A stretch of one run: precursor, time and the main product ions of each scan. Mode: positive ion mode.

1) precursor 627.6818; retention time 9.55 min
81.0606 , 29 | 101.1352 , 24 | 115.1185 , 25 | 117.1367 , 81 | 175.1999 , 43 | 186.1970 , 30 | 215.2261 , 48 | 228.9056 , 25 | 233.2640 , 27 | 244.2586 , 47 | 247.9280 , 75 | 267.2789 , 33 | 273.2755 , 31 | 302.8274 , 34 | 305.9930 , 29 | 306.3188 , 42 | 317.2945 , 25 | 325.3451 , 33 | 389.3958 , 36 | 438.4531 , 37 | 438.9587 , 37 | 447.4648 , 43 | 448.4628 , 32 | 467.4883 , 30 | 505.5319 , 58 | 621.6537 , 46 | 625.7380 , 100 | 627.6846 , 35

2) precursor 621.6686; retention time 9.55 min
81.0620 , 26 | 87.0767 , 16 | 117.1368 , 49 | 175.2009 , 42 | 186.1986 , 17 | 227.2850 , 23 | 233.2640 , 46 | 247.2565 , 17 | 247.9275 , 38 | 267.2790 , 25 | 306.3273 , 16 | 344.7047 , 23 | 371.3777 , 32 | 380.3904 , 33 | 389.3996 , 30 | 409.4239 , 39 | 409.9268 , 19 | 438.4548 , 29 | 438.9564 , 16 | 447.4623 , 38 | 467.4906 , 21 | 505.5216 , 25 | 563.5952 , 22 | 618.7091 , 20 | 618.9766 , 20 | 619.3184 , 26 | 619.6064 , 100 | 619.6662 , 52

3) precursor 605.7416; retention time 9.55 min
87.0745 , 9 | 99.1151 , 7 | 108.1260 , 14 | 115.1165 , 8 | 117.1341 , 24 | 137.1592 , 8 | 157.1854 , 8 | 166.1895 , 14 | 171.1757 , 4 | 175.2038 , 5 | 227.2879 , 10 | 233.2607 , 7 | 261.2082 , 5 | 273.7974 , 4 | 319.3092 , 33 | 320.3189 , 7 | 323.3824 , 11 | 324.3854 , 8 | 365.2763 , 5 | 447.4675 , 4 | 531.8235 , 4 | 602.6584 , 5 | 602.7027 , 6 | 602.7357 , 7 | 603.6404 , 46 | 603.6814 , 59 | 603.7233 , 19 | 605.7436 , 100

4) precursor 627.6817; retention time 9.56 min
81.0621 , 16 | 99.1179 , 17 | 117.1347 , 36 | 175.2012 , 35 | 186.1942 , 30 | 215.2289 , 35 | 244.2579 , 16 | 247.9240 , 28 | 248.2623 , 23 | 267.2787 , 31 | 273.2921 , 22 | 286.9697 , 18 | 305.9920 , 28 | 317.2958 , 34 | 325.3354 , 16 | 331.3510 , 18 | 364.3902 , 15 | 380.3934 , 22 | 387.3863 , 16 | 389.4059 , 18 | 409.4250 , 16 | 447.4660 , 33 | 497.0222 , 16 | 505.5251 , 29 | 563.5918 , 18 | 621.6644 , 19 | 625.7367 , 100 | 627.6899 , 30

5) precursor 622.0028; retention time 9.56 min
81.0606 , 51 | 87.0764 , 38 | 99.1165 , 46 | 101.1347 , 46 | 115.1172 , 56 | 117.1337 , 62 | 157.1848 , 43 | 175.1985 , 53 | 186.1945 , 54 | 215.2270 , 39 | 233.2642 , 37 | 244.2597 , 51 | 247.9254 , 72 | 248.2612 , 29 | 267.2795 , 40 | 273.2881 , 28 | 302.3215 , 37 | 305.9863 , 36 | 389.4034 , 44 | 438.4514 , 59 | 447.4650 , 59 | 467.4841 , 68 | 505.5286 , 42 | 563.5938 , 40 | 618.9734 , 32 | 619.6042 , 100 | 619.6513 , 56 | 619.7245 , 31

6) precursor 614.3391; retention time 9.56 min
81.0614 , 19 | 81.0998 , 16 | 87.0767 , 40 | 99.1178 , 36 | 101.1349 , 21 | 108.1273 , 37 | 115.1194 , 20 | 117.1342 , 100 | 137.1604 , 54 | 146.1666 , 29 | 157.1803 , 30 | 175.2004 , 57 | 186.1964 , 25 | 195.2248 , 16 | 195.8803 , 24 | 215.2328 , 34 | 233.2641 , 41 | 244.2607 , 24 | 255.2553 , 15 | 291.3221 , 20 | 389.4062 , 19 | 447.4634 , 37 | 563.5948 , 20 | 611.6149 , 43 | 611.7081 , 28 | 612.1235 , 31 | 612.6492 , 27 | 612.7301 , 24

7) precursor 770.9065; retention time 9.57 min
87.0794 , 22 | 117.1354 , 28 | 121.1459 , 14 | 148.0615 , 13 | 175.2034 , 19 | 186.1848 , 9 | 229.0885 , 13 | 233.2572 , 13 | 389.4018 , 12 | 466.4764 , 8 | 485.4701 , 13 | 539.5624 , 9 | 560.7462 , 16 | 572.6891 , 9 | 572.7570 , 40 | 573.7591 , 17 | 574.7737 , 11 | 590.7737 , 87 | 591.7847 , 48 | 592.7846 , 9 | 609.8000 , 10 | 679.7920 , 8 | 752.8932 , 100 | 753.8962 , 67 | 754.8864 , 18 | 767.8961 , 38 | 768.8392 , 14 | 768.8773 , 16

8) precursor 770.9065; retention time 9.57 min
87.0765 , 11 | 99.1177 , 6 | 117.1353 , 8 | 157.1827 , 5 | 166.1920 , 3 | 175.1951 , 4 | 229.2328 , 3 | 233.2645 , 10 | 244.2597 , 4 | 389.3943 , 3 | 487.4866 , 3 | 560.7555 , 8 | 572.7565 , 29 | 573.7625 , 14 | 574.7820 , 5 | 590.7774 , 73 | 591.6520 , 3 | 591.7764 , 33 | 592.7812 , 10 | 608.7911 , 7 | 609.7914 , 7 | 752.8916 , 100 | 753.8909 , 47 | 754.8931 , 18 | 767.8378 , 5 | 767.9028 , 5 | 768.8184 , 7 | 768.9059 , 3

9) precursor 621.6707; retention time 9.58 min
81.0611 , 45 | 99.1182 , 70 | 117.1347 , 77 | 157.1798 , 39 | 175.2007 , 59 | 186.1957 , 100 | 215.2298 , 52 | 228.9021 , 28 | 233.2677 , 33 | 244.2620 , 45 | 247.9233 , 65 | 267.2790 , 56 | 273.2867 , 37 | 302.3246 , 31 | 313.3204 , 35 | 380.3932 , 41 | 389.3976 , 75 | 409.4258 , 40 | 438.4549 , 62 | 438.9553 , 34 | 447.4620 , 65 | 467.4882 , 41 | 505.5255 , 57 | 563.5943 , 29 | 618.9838 , 25 | 619.3172 , 27 | 619.5974 , 70 | 619.6419 , 49

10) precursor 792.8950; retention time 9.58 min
87.0753 , 2 | 99.1184 , 2 | 101.1086 , 3 | 108.0934 , 1 | 121.0766 , 2 | 166.1620 , 1 | 235.2516 , 1 | 244.2624 , 2 | 337.2233 , 1 | 349.3904 , 1 | 365.3283 , 1 | 375.3677 , 1 | 393.3528 , 1 | 411.2983 , 1 | 429.9490 , 1 | 440.9511 , 1 | 482.4848 , 1 | 602.6143 , 1 | 604.6794 , 2 | 616.0212 , 1 | 628.9933 , 1 | 705.7125 , 1 | 735.1009 , 1 | 747.7731 , 3 | 789.5107 , 2 | 789.8829 , 4 | 790.9850 , 1 | 792.8969 , 100

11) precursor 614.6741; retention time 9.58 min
81.0604 , 53 | 87.0767 , 54 | 99.1173 , 48 | 101.1346 , 30 | 108.1260 , 95 | 117.1367 , 100 | 118.1402 , 23 | 137.1593 , 51 | 157.1832 , 59 | 166.1938 , 86 | 175.1986 , 45 | 186.1937 , 32 | 195.2245 , 42 | 195.8829 , 48 | 215.2307 , 38 | 233.2630 , 93 | 264.2870 , 25 | 273.2845 , 23 | 279.9771 , 23 | 319.3221 , 22 | 389.3940 , 40 | 447.4582 , 29 | 505.5316 , 22 | 563.5966 , 27 | 611.6104 , 26 | 611.6479 , 30 | 611.7219 , 25 | 612.6361 , 51

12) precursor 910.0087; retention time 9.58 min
87.0762 , 31 | 99.1191 , 38 | 101.1343 , 18 | 108.1254 , 11 | 115.1186 , 23 | 117.1349 , 55 | 137.1585 , 17 | 157.1809 , 25 | 159.1975 , 13 | 175.2000 , 100 | 195.2224 , 10 | 204.2297 , 20 | 215.2455 , 19 | 231.2426 , 10 | 233.2643 , 56 | 233.7613 , 10 | 262.2958 , 27 | 262.8012 , 11 | 291.3283 , 58 | 320.3631 , 23 | 320.8621 , 9 | 349.3940 , 22 | 407.4552 , 11 | 425.4765 , 12 | 563.5880 , 12 | 864.9091 , 10 | 907.9758 , 10 | 908.4596 , 11

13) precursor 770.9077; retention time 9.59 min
87.0748 , 8 | 101.1100 , 5 | 115.1208 , 5 | 117.1359 , 20 | 135.1658 , 4 | 204.2333 , 5 | 255.2513 , 4 | 316.3325 , 4 | 485.4597 , 5 | 487.4673 , 4 | 560.7552 , 17 | 572.7554 , 26 | 573.7592 , 10 | 574.7751 , 12 | 590.6487 , 6 | 590.7755 , 84 | 591.7811 , 27 | 592.7923 , 7 | 608.7921 , 9 | 609.7883 , 4 | 737.7864 , 5 | 752.8898 , 100 | 753.8920 , 51 | 754.8980 , 16 | 767.8842 , 12 | 768.8257 , 11 | 768.8787 , 7 | 770.9116 , 6

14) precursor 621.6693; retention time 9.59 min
81.0613 , 44 | 99.1197 , 45 | 108.1278 , 45 | 117.1370 , 85 | 175.2005 , 66 | 186.1963 , 83 | 215.2259 , 46 | 227.2856 , 58 | 233.2625 , 62 | 244.2582 , 47 | 247.9258 , 86 | 267.2784 , 48 | 302.3205 , 33 | 331.3541 , 26 | 351.3613 , 37 | 380.3910 , 33 | 389.3974 , 46 | 409.4229 , 52 | 438.4557 , 42 | 438.9537 , 46 | 447.4640 , 82 | 467.4937 , 35 | 467.9929 , 39 | 505.5355 , 62 | 563.5918 , 61 | 618.9886 , 29 | 619.6100 , 100 | 619.6603 , 50

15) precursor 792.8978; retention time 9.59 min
87.0761 , 4 | 117.1318 , 2 | 123.0890 , 2 | 157.1880 , 3 | 166.1596 , 2 | 167.1516 , 2 | 175.2015 , 2 | 185.1924 , 2 | 204.2284 , 3 | 227.2874 , 3 | 246.0185 , 2 | 264.2840 , 3 | 273.3055 , 2 | 294.8142 , 2 | 345.3584 , 2 | 376.4660 , 2 | 418.4929 , 2 | 431.4215 , 2 | 435.0104 , 2 | 510.5005 , 2 | 612.7422 , 2 | 747.7711 , 3 | 769.3082 , 2 | 789.3604 , 3 | 789.8790 , 6 | 790.3487 , 2 | 790.8495 , 4 | 792.8999 , 100

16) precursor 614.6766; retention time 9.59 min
81.0614 , 40 | 99.1179 , 19 | 108.1284 , 100 | 115.1172 , 48 | 117.1352 , 96 | 137.1602 , 54 | 157.1646 , 21 | 157.1817 , 38 | 166.1898 , 69 | 175.1996 , 79 | 186.1985 , 20 | 195.2247 , 24 | 206.2169 , 21 | 214.2205 , 20 | 215.2275 , 42 | 233.2633 , 68 | 235.2500 , 17 | 273.2924 , 24 | 282.3099 , 17 | 329.3370 , 24 | 389.4056 , 18 | 447.4658 , 38 | 505.5249 , 29 | 563.5924 , 23 | 611.6277 , 25 | 611.7092 , 17 | 612.1202 , 26 | 612.6389 , 50

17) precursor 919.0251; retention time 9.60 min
87.0765 , 28 | 99.1179 , 34 | 101.1345 , 28 | 115.1187 , 29 | 117.1351 , 100 | 157.1830 , 38 | 175.1994 , 50 | 186.1967 , 32 | 215.2274 , 31 | 233.2644 , 45 | 244.2565 , 38 | 273.2910 , 57 | 302.3251 , 46 | 389.4059 , 36 | 447.4658 , 47 | 505.5280 , 43 | 563.5879 , 50 | 621.6572 , 40 | 679.7199 , 40 | 680.7250 , 30 | 737.7845 , 53 | 738.7881 , 24 | 795.8479 , 48 | 796.8533 , 22 | 853.9119 , 31 | 911.9728 , 25 | 916.9739 , 89 | 917.4738 , 71

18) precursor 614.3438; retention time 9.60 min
87.0750 , 28 | 99.1176 , 31 | 108.1271 , 65 | 115.1193 , 17 | 117.1359 , 100 | 137.1583 , 58 | 157.1804 , 22 | 166.1906 , 42 | 175.1983 , 80 | 186.1933 , 15 | 195.2211 , 31 | 195.8812 , 43 | 215.2301 , 42 | 233.2621 , 33 | 235.2554 , 13 | 244.2625 , 26 | 251.2817 , 20 | 253.9461 , 24 | 273.2906 , 32 | 291.3268 , 20 | 331.3359 , 17 | 390.4025 , 14 | 447.4640 , 23 | 448.4725 , 14 | 505.5244 , 24 | 611.6369 , 20 | 612.6376 , 18 | 612.7103 , 12

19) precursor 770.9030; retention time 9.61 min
81.0607 , 21 | 87.0765 , 32 | 99.1198 , 12 | 117.1324 , 14 | 121.1493 , 12 | 137.1602 , 17 | 173.1770 , 11 | 175.2020 , 23 | 215.2311 , 15 | 233.2714 , 24 | 259.9517 , 19 | 264.2762 , 11 | 476.5083 , 12 | 487.4968 , 12 | 560.7420 , 15 | 572.7590 , 50 | 573.7558 , 20 | 590.7757 , 49 | 591.7815 , 24 | 608.7927 , 12 | 677.7029 , 16 | 679.7121 , 12 | 752.8889 , 100 | 753.8936 , 46 | 754.8953 , 19 | 767.8729 , 18 | 768.8017 , 12 | 768.8720 , 11

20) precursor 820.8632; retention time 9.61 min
83.1117 , 5 | 87.0751 , 5 | 99.1202 , 19 | 157.1809 , 12 | 177.1868 , 7 | 255.2541 , 5 | 264.2781 , 8 | 337.2413 , 6 | 411.4303 , 5 | 429.4389 , 4 | 764.4854 , 14 | 764.8192 , 25 | 765.4854 , 9 | 765.7643 , 5 | 797.8535 , 9 | 798.3526 , 13 | 798.8395 , 4 | 799.3435 , 6 | 816.3889 , 6 | 816.8693 , 13 | 816.9188 , 6 | 817.3946 , 5 | 817.8128 , 5 | 817.9412 , 12 | 817.9940 , 9 | 818.3908 , 24 | 818.8889 , 31 | 820.8627 , 100

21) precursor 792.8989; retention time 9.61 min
87.0775 , 6 | 99.1202 , 3 | 101.1087 , 8 | 117.1347 , 6 | 124.9834 , 2 | 157.1849 , 5 | 159.1882 , 3 | 186.1986 , 3 | 264.2542 , 3 | 273.2948 , 4 | 359.8851 , 2 | 445.4196 , 3 | 497.5054 , 3 | 505.5291 , 3 | 510.5103 , 2 | 612.7591 , 3 | 701.7540 , 4 | 712.7466 , 3 | 747.7700 , 3 | 768.8293 , 3 | 777.3727 , 3 | 788.8711 , 4 | 789.3320 , 3 | 789.7832 , 5 | 789.8532 , 14 | 790.1686 , 2 | 790.8501 , 6 | 792.8966 , 100

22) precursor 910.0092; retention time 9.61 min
81.0590 , 20 | 87.0767 , 27 | 99.1185 , 45 | 101.1349 , 29 | 108.1295 , 15 | 115.1189 , 47 | 117.1350 , 83 | 118.1401 , 12 | 137.1574 , 17 | 157.1831 , 19 | 159.1981 , 33 | 166.1911 , 11 | 175.1999 , 100 | 195.2261 , 19 | 204.2339 , 31 | 233.2661 , 40 | 262.2973 , 38 | 271.3051 , 22 | 291.3267 , 17 | 320.3710 , 22 | 337.2319 , 16 | 349.3886 , 19 | 425.4809 , 16 | 707.7424 , 13 | 905.9728 , 13 | 906.9782 , 12 | 908.0018 , 12 | 910.0022 , 17

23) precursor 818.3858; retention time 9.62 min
81.0617 , 26 | 117.1350 , 11 | 157.1543 , 10 | 157.1833 , 24 | 233.2608 , 15 | 261.8062 , 14 | 337.2330 , 17 | 344.6901 , 12 | 505.4832 , 11 | 532.7944 , 12 | 603.6917 , 11 | 764.4772 , 29 | 764.8199 , 28 | 765.1626 , 34 | 765.4817 , 25 | 792.3280 , 11 | 793.4872 , 11 | 797.8615 , 21 | 798.3387 , 11 | 798.8531 , 18 | 799.3728 , 11 | 800.3244 , 11 | 814.8470 , 90 | 815.3531 , 68 | 815.8729 , 100 | 816.3693 , 77 | 816.8842 , 58 | 818.3842 , 81

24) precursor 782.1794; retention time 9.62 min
87.0742 , 100 | 99.1185 , 26 | 175.2012 , 37 | 233.2667 , 27 | 305.9900 , 24 | 341.3273 , 24 | 389.4034 , 44 | 419.4008 , 23 | 429.4487 , 23 | 437.4444 , 24 | 438.4574 , 31 | 475.4804 , 24 | 564.6041 , 31 | 584.1172 , 25 | 737.7878 , 54 | 776.8464 , 28 | 778.2781 , 25 | 778.8564 , 37 | 779.3182 , 27 | 779.6515 , 25 | 779.8056 , 35 | 779.8265 , 46 | 780.5087 , 39 | 782.1765 , 84

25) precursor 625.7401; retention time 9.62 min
81.0601 , 25 | 87.0765 , 18 | 99.1184 , 16 | 117.1354 , 23 | 175.2017 , 13 | 186.1955 , 13 | 215.2285 , 18 | 228.9028 , 13 | 233.2654 , 27 | 247.9275 , 13 | 248.2616 , 17 | 267.2798 , 17 | 273.2932 , 14 | 286.9693 , 12 | 317.2912 , 19 | 331.3419 , 16 | 345.0345 , 16 | 380.9000 , 15 | 389.4007 , 17 | 409.4193 , 15 | 438.4529 , 19 | 438.9546 , 16 | 447.4638 , 24 | 467.4825 , 24 | 467.9850 , 17 | 563.5872 , 15 | 621.6522 , 27 | 625.7369 , 100

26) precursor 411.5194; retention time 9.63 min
81.0884 , 16 | 95.1226 , 60 | 97.1265 , 18 | 108.1286 , 24 | 116.1162 , 21 | 117.1187 , 34 | 119.1313 , 18 | 121.1502 , 24 | 123.1263 , 22 | 135.1097 , 18 | 135.1631 , 17 | 147.1789 , 23 | 149.1279 , 30 | 149.1509 , 18 | 153.0527 , 26 | 157.1599 , 46 | 161.1562 , 100 | 163.2095 , 36 | 173.1479 , 20 | 175.1607 , 20 | 175.1817 , 27 | 179.1295 , 24 | 189.1989 , 35 | 211.2238 , 18 | 257.1177 , 18 | 270.2272 , 23 | 328.9956 , 19 | 406.1396 , 19

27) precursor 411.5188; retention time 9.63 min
95.1216 , 94 | 97.1015 , 32 | 107.1267 , 48 | 111.1222 , 28 | 121.1062 , 27 | 123.1276 , 55 | 130.1657 , 40 | 131.1331 , 27 | 133.1514 , 52 | 149.1550 , 55 | 149.1890 , 29 | 159.1746 , 51 | 161.1586 , 73 | 161.1943 , 52 | 162.1594 , 100 | 163.1702 , 34 | 171.0211 , 28 | 172.1819 , 28 | 175.1774 , 94 | 189.2012 , 43 | 217.2421 , 39 | 263.0271 , 28 | 271.3126 , 29 | 285.2624 , 28 | 350.2159 , 28 | 351.8509 , 33 | 372.3483 , 32 | 409.3127 , 28

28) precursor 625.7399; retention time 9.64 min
81.0625 , 17 | 87.0789 , 8 | 99.1163 , 14 | 117.1347 , 16 | 175.1985 , 11 | 186.1949 , 13 | 215.2268 , 14 | 233.2615 , 9 | 244.2631 , 8 | 247.9255 , 19 | 267.2773 , 13 | 302.3251 , 8 | 305.9881 , 13 | 313.3182 , 8 | 317.2919 , 7 | 344.7016 , 8 | 389.4044 , 15 | 409.4231 , 12 | 438.4568 , 10 | 438.9550 , 11 | 447.4645 , 19 | 467.9855 , 12 | 497.0189 , 8 | 505.5291 , 15 | 563.5909 , 12 | 621.6528 , 13 | 622.6583 , 7 | 625.7392 , 100

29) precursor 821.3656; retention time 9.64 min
99.1186 , 8 | 101.1102 , 3 | 115.1213 , 5 | 117.1367 , 11 | 157.1839 , 15 | 206.2184 , 5 | 233.2750 , 5 | 235.2501 , 8 | 325.6862 , 3 | 353.3666 , 4 | 371.3797 , 4 | 427.4372 , 3 | 601.6348 , 4 | 764.4910 , 8 | 764.8120 , 8 | 765.1511 , 8 | 765.4883 , 5 | 797.8409 , 8 | 798.3420 , 3 | 798.8603 , 5 | 817.8804 , 3 | 817.9449 , 5 | 818.3923 , 25 | 818.6042 , 4 | 818.8875 , 29 | 819.4069 , 13 | 819.8015 , 4 | 821.3669 , 100

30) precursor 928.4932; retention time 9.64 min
81.0619 , 39 | 87.0773 , 96 | 117.1344 , 57 | 175.2003 , 31 | 331.3452 , 23 | 360.3908 , 29 | 389.3979 , 29 | 390.4038 , 25 | 447.4630 , 60 | 505.5291 , 49 | 506.5386 , 22 | 563.5899 , 73 | 564.5976 , 30 | 621.6558 , 62 | 622.6614 , 25 | 679.7167 , 100 | 680.7220 , 29 | 737.7803 , 85 | 795.8491 , 97 | 796.8423 , 27 | 853.9041 , 47 | 907.9716 , 30 | 908.4684 , 38 | 908.9650 , 32 | 911.9705 , 48 | 912.9838 , 32 | 925.9986 , 21 | 928.4948 , 77

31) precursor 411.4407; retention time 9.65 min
81.0841 , 1 | 90.9961 , 1 | 101.0796 , 1 | 111.1428 , 1 | 121.1222 , 1 | 143.1129 , 1 | 149.1226 , 2 | 149.1627 , 1 | 157.1938 , 1 | 158.1362 , 1 | 161.1275 , 1 | 162.1306 , 2 | 163.1789 , 4 | 175.1429 , 3 | 177.1700 , 1 | 177.1988 , 2 | 190.1711 , 1 | 217.2447 , 1 | 232.2478 , 1 | 265.3044 , 1 | 271.2581 , 1 | 275.3277 , 4 | 328.3827 , 1 | 364.1789 , 1 | 380.0637 , 1 | 396.7069 , 1 | 409.2695 , 2 | 411.4418 , 100

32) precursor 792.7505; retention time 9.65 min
81.0477 , 1 | 101.0888 , 2 | 101.1162 , 1 | 160.1493 , 1 | 207.1608 , 1 | 211.1377 , 1 | 221.1936 , 1 | 269.2142 , 1 | 311.3558 , 1 | 337.1688 , 3 | 376.3919 , 1 | 428.3818 , 1 | 494.4325 , 1 | 561.4671 , 1 | 604.9524 , 1 | 623.5797 , 4 | 624.5699 , 1 | 668.0272 , 1 | 706.9484 , 1 | 728.6575 , 1 | 747.6339 , 2 | 769.1860 , 2 | 788.6894 , 2 | 789.6012 , 1 | 789.6989 , 4 | 789.7648 , 2 | 790.7178 , 3 | 792.7486 , 100

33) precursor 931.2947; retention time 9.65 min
87.0603 , 9 | 117.1134 , 9 | 157.1484 , 4 | 175.1648 , 7 | 331.2778 , 4 | 389.3272 , 7 | 447.3795 , 11 | 505.4323 , 10 | 563.4831 , 16 | 564.4929 , 6 | 621.5361 , 15 | 679.5897 , 16 | 680.5981 , 7 | 737.6337 , 13 | 738.6425 , 5 | 795.6946 , 10 | 796.7009 , 8 | 853.7488 , 10 | 854.7605 , 7 | 907.7684 , 6 | 908.2979 , 8 | 911.7986 , 6 | 927.3641 , 6 | 927.8668 , 5 | 928.3245 , 21 | 928.8218 , 23 | 929.3461 , 69 | 931.2991 , 100

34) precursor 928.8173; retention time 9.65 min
87.0601 , 74 | 99.0982 , 33 | 117.1124 , 22 | 175.1663 , 36 | 233.2195 , 17 | 273.2385 , 23 | 331.2698 , 19 | 389.3272 , 23 | 447.3794 , 34 | 505.4336 , 43 | 563.4807 , 36 | 621.5358 , 44 | 679.5905 , 41 | 680.5898 , 26 | 737.6406 , 38 | 738.6508 , 16 | 795.6908 , 33 | 796.6964 , 18 | 853.7464 , 24 | 854.7545 , 13 | 907.7895 , 20 | 908.2910 , 35 | 908.7972 , 21 | 911.7950 , 22 | 912.7977 , 19 | 925.8425 , 15 | 926.8597 , 37 | 928.8187 , 100

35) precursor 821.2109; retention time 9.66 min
99.0973 , 6 | 117.1142 , 5 | 157.1496 , 8 | 177.1559 , 4 | 206.1783 , 8 | 233.2182 , 4 | 235.2072 , 8 | 273.2608 , 4 | 293.2565 , 6 | 317.9630 , 4 | 337.1693 , 8 | 380.3419 , 6 | 764.3407 , 4 | 764.6815 , 11 | 765.0171 , 7 | 765.2360 , 5 | 765.3356 , 4 | 780.0782 , 4 | 797.7034 , 4 | 798.1636 , 4 | 800.7413 , 4 | 817.7355 , 12 | 818.0451 , 4 | 818.2243 , 17 | 818.6766 , 4 | 818.7380 , 19 | 819.2455 , 10 | 821.2159 , 100

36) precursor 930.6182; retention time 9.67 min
81.0302 , 4 | 87.0430 , 13 | 99.0804 , 5 | 117.0914 , 4 | 175.1341 , 4 | 203.1308 , 4 | 233.1707 , 4 | 389.2503 , 3 | 447.2938 , 6 | 505.3365 , 6 | 563.3719 , 4 | 621.4180 , 3 | 622.4164 , 5 | 679.4697 , 5 | 680.4666 , 3 | 737.4998 , 6 | 738.4959 , 3 | 795.5508 , 6 | 853.5851 , 4 | 907.6156 , 9 | 908.1213 , 8 | 908.6273 , 5 | 926.6785 , 4 | 927.6110 , 3 | 927.6863 , 5 | 928.1457 , 25 | 928.6459 , 23 | 930.6219 , 100

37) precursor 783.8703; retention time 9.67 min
81.0306 , 4 | 99.0788 , 4 | 117.0912 , 6 | 229.1491 , 5 | 233.1533 , 4 | 233.1765 , 6 | 291.2201 , 4 | 299.2028 , 4 | 313.2029 , 4 | 325.2201 , 4 | 340.2350 , 4 | 380.2513 , 5 | 447.2941 , 5 | 467.8130 , 6 | 496.3261 , 4 | 505.3329 , 6 | 554.3745 , 4 | 554.8911 , 5 | 621.4216 , 5 | 737.5145 , 5 | 780.5834 , 4 | 780.9020 , 4 | 781.2097 , 17 | 781.5428 , 19 | 781.8924 , 17 | 782.1009 , 5 | 782.2236 , 18 | 783.8776 , 100

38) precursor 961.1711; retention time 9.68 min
81.0330 , 3 | 117.0945 , 2 | 157.1209 , 3 | 175.1334 , 4 | 233.1789 , 3 | 291.2215 , 3 | 330.3175 , 3 | 337.1080 , 4 | 389.2561 , 3 | 505.3305 , 3 | 562.3602 , 2 | 563.3811 , 6 | 621.4124 , 2 | 679.4445 , 3 | 792.5972 , 9 | 793.6036 , 3 | 795.5387 , 3 | 853.6033 , 4 | 942.3061 , 2 | 957.1689 , 4 | 957.6659 , 6 | 957.9933 , 3 | 958.0855 , 3 | 958.1846 , 21 | 958.6895 , 18 | 959.1877 , 14 | 959.6580 , 44 | 961.1669 , 100

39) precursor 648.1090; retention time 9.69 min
87.0463 , 3 | 99.0793 , 3 | 115.9653 , 2 | 117.0927 , 3 | 175.1332 , 6 | 233.1685 , 3 | 267.1779 , 5 | 273.1823 , 3 | 291.2272 , 3 | 319.1901 , 2 | 337.1046 , 100 | 338.1100 , 11 | 361.2318 , 3 | 389.2454 , 3 | 409.2755 , 2 | 438.2812 , 2 | 447.2922 , 4 | 621.4152 , 3 | 645.4846 , 4 | 645.5158 , 3 | 646.4407 , 3 | 646.4819 , 3 | 648.1037 , 70

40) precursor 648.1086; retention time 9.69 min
99.0826 , 4 | 117.0899 , 7 | 175.1314 , 8 | 186.1253 , 5 | 198.1133 , 2 | 228.8203 , 4 | 233.1778 , 8 | 244.1682 , 7 | 273.1863 , 3 | 305.8706 , 4 | 337.1067 , 95 | 338.1073 , 11 | 371.2365 , 2 | 389.2456 , 6 | 563.3727 , 3 | 564.3784 , 2 | 621.4128 , 3 | 645.4804 , 4 | 645.5128 , 5 | 646.4152 , 5 | 646.4596 , 3 | 646.5077 , 3 | 648.1075 , 100

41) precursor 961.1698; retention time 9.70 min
87.0420 , 4 | 117.0908 , 4 | 175.1348 , 2 | 337.1001 , 4 | 505.3367 , 3 | 679.4581 , 4 | 680.4746 , 2 | 735.4800 , 2 | 738.5080 , 3 | 792.6051 , 3 | 793.5339 , 2 | 793.6004 , 4 | 795.5420 , 3 | 853.5779 , 4 | 911.6292 , 3 | 912.6110 , 2 | 932.1637 , 2 | 957.1827 , 4 | 957.6699 , 7 | 957.9952 , 3 | 958.1050 , 2 | 958.1942 , 13 | 958.3498 , 3 | 958.5235 , 2 | 958.6851 , 12 | 959.1905 , 12 | 959.6640 , 26 | 961.1657 , 100

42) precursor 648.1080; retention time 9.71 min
81.0313 , 5 | 99.0792 , 4 | 117.0902 , 8 | 175.1338 , 3 | 186.1257 , 4 | 215.1475 , 4 | 233.1768 , 3 | 244.1695 , 4 | 247.8313 , 9 | 267.1767 , 6 | 273.1829 , 3 | 285.8559 , 2 | 286.8609 , 3 | 325.2242 , 3 | 331.2203 , 4 | 337.1051 , 75 | 338.1118 , 12 | 409.2621 , 3 | 438.2848 , 4 | 447.2899 , 3 | 505.3402 , 4 | 608.4231 , 5 | 619.4001 , 3 | 621.4179 , 3 | 645.4726 , 3 | 646.4609 , 7 | 646.5046 , 3 | 648.1090 , 100

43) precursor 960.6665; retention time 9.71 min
81.0306 , 1 | 117.0914 , 2 | 175.1324 , 2 | 186.1262 , 1 | 233.1711 , 2 | 302.2070 , 1 | 389.2463 , 2 | 447.2961 , 2 | 505.3400 , 3 | 561.3521 , 2 | 563.3748 , 3 | 619.3984 , 1 | 621.4190 , 3 | 677.4410 , 2 | 679.4695 , 2 | 737.5079 , 2 | 738.5018 , 2 | 792.5932 , 2 | 795.5428 , 4 | 796.5656 , 2 | 853.5831 , 3 | 911.6304 , 2 | 956.6854 , 2 | 957.1793 , 4 | 957.6816 , 4 | 958.1826 , 14 | 958.6911 , 15 | 960.6675 , 100

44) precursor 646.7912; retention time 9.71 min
81.0296 , 12 | 99.0828 , 9 | 115.0750 , 7 | 117.0921 , 29 | 175.1328 , 9 | 186.1237 , 13 | 215.1504 , 9 | 233.1724 , 12 | 244.1707 , 10 | 247.1617 , 8 | 248.1647 , 8 | 337.1042 , 100 | 338.1070 , 12 | 344.9048 , 8 | 371.2390 , 9 | 380.2447 , 9 | 447.2923 , 13 | 608.4233 , 9 | 621.4130 , 10 | 643.4926 , 8 | 644.4912 , 10

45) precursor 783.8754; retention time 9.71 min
81.0318 , 7 | 87.0439 , 12 | 108.0849 , 4 | 117.0904 , 8 | 157.1243 , 4 | 175.1332 , 5 | 215.1447 , 5 | 233.1744 , 4 | 306.2020 , 4 | 363.9143 , 4 | 389.2468 , 3 | 409.7650 , 4 | 437.7904 , 4 | 438.2860 , 6 | 445.2387 , 4 | 447.2974 , 4 | 496.8344 , 5 | 505.3384 , 4 | 525.8543 , 5 | 554.3751 , 4 | 679.4735 , 4 | 737.5048 , 5 | 780.5448 , 7 | 781.2137 , 12 | 781.5461 , 16 | 781.8892 , 20 | 782.2198 , 20 | 783.8727 , 100

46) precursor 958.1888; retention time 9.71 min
87.0441 , 13 | 101.0956 , 11 | 117.0918 , 25 | 175.1306 , 27 | 206.1379 , 14 | 233.1747 , 16 | 244.1637 , 11 | 273.1767 , 18 | 387.2337 , 21 | 389.2587 , 13 | 447.2899 , 16 | 505.3273 , 16 | 561.3632 , 14 | 563.3734 , 24 | 619.4115 , 11 | 621.4193 , 18 | 679.4567 , 39 | 680.4656 , 20 | 737.4998 , 22 | 792.5884 , 12 | 795.5420 , 22 | 796.5448 , 11 | 853.5855 , 41 | 954.7010 , 17 | 955.7199 , 34 | 956.2113 , 21 | 956.6588 , 14 | 958.1844 , 100

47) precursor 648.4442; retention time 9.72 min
81.0286 , 2 | 99.0817 , 3 | 115.0735 , 4 | 117.0917 , 6 | 175.1327 , 5 | 186.1224 , 6 | 215.1422 , 2 | 233.1779 , 2 | 244.1685 , 3 | 247.8294 , 4 | 267.1783 , 3 | 273.1853 , 2 | 302.2061 , 2 | 331.2333 , 2 | 337.1053 , 59 | 338.1085 , 7 | 389.2528 , 3 | 409.2731 , 2 | 438.2818 , 2 | 447.3010 , 3 | 467.3102 , 3 | 503.3193 , 2 | 608.4268 , 5 | 621.4216 , 4 | 622.4203 , 2 | 645.4874 , 2 | 646.4660 , 3 | 648.4429 , 100

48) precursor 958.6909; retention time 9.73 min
87.0422 , 19 | 99.0784 , 13 | 117.0916 , 14 | 157.1217 , 11 | 175.1361 , 20 | 233.1768 , 18 | 337.1082 , 12 | 389.2514 , 12 | 447.2953 , 17 | 503.3170 , 11 | 505.3371 , 16 | 563.3766 , 19 | 564.3838 , 12 | 619.4034 , 11 | 621.4177 , 16 | 679.4601 , 22 | 737.5137 , 24 | 795.5455 , 15 | 853.5949 , 23 | 854.5828 , 15 | 872.5793 , 9 | 912.6189 , 10 | 955.1506 , 11 | 955.7026 , 19 | 956.2170 , 20 | 956.7125 , 14 | 957.1816 , 17 | 958.6906 , 100

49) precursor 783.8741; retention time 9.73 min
81.0311 , 6 | 87.0437 , 17 | 99.0793 , 7 | 117.0887 , 5 | 157.1043 , 5 | 175.1351 , 6 | 186.1203 , 5 | 302.2150 , 4 | 313.1978 , 7 | 331.2134 , 6 | 363.9223 , 5 | 447.2940 , 6 | 467.8160 , 4 | 496.8337 , 5 | 505.3393 , 5 | 525.3528 , 9 | 583.9078 , 5 | 621.4326 , 8 | 679.4493 , 5 | 777.5334 , 6 | 777.5670 , 5 | 780.5670 , 7 | 781.2101 , 19 | 781.5472 , 11 | 781.6374 , 6 | 781.8793 , 18 | 782.2263 , 17 | 783.8733 , 100

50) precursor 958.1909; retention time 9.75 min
81.0297 , 7 | 99.0792 , 11 | 115.0753 , 10 | 117.0906 , 13 | 175.1342 , 13 | 233.1746 , 8 | 313.1955 , 7 | 389.2551 , 13 | 447.2895 , 18 | 503.3196 , 8 | 505.3364 , 17 | 563.3764 , 19 | 564.3874 , 8 | 621.4165 , 28 | 679.4633 , 24 | 680.4649 , 8 | 737.5040 , 20 | 738.5020 , 12 | 795.5451 , 25 | 796.5530 , 10 | 853.5861 , 17 | 854.5920 , 8 | 911.6259 , 12 | 912.6517 , 7 | 954.6705 , 8 | 955.7112 , 13 | 956.2017 , 10 | 958.1901 , 100

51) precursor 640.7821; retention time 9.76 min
81.0324 , 54 | 87.0428 , 36 | 99.0798 , 23 | 117.0903 , 94 | 157.1215 , 53 | 175.1338 , 38 | 186.1244 , 28 | 215.1446 , 25 | 233.1716 , 26 | 244.1698 , 28 | 247.8315 , 78 | 267.1773 , 41 | 273.1884 , 62 | 305.8766 , 25 | 313.1986 , 29 | 325.2004 , 56 | 389.2545 , 58 | 409.2669 , 37 | 438.2910 , 28 | 447.2902 , 59 | 467.3163 , 62 | 496.3359 , 30 | 505.3353 , 55 | 506.3481 , 25 | 563.3784 , 24 | 638.0854 , 70 | 638.4291 , 100 | 638.7601 , 45

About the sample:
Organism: Homo sapiens
Instrument: maXis
Study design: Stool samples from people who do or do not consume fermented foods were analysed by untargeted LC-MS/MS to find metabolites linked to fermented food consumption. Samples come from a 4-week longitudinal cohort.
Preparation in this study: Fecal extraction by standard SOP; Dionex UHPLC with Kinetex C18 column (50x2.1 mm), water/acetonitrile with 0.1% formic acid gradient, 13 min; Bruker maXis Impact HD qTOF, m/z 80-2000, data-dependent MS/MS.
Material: feces
Data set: Danone fermentation study
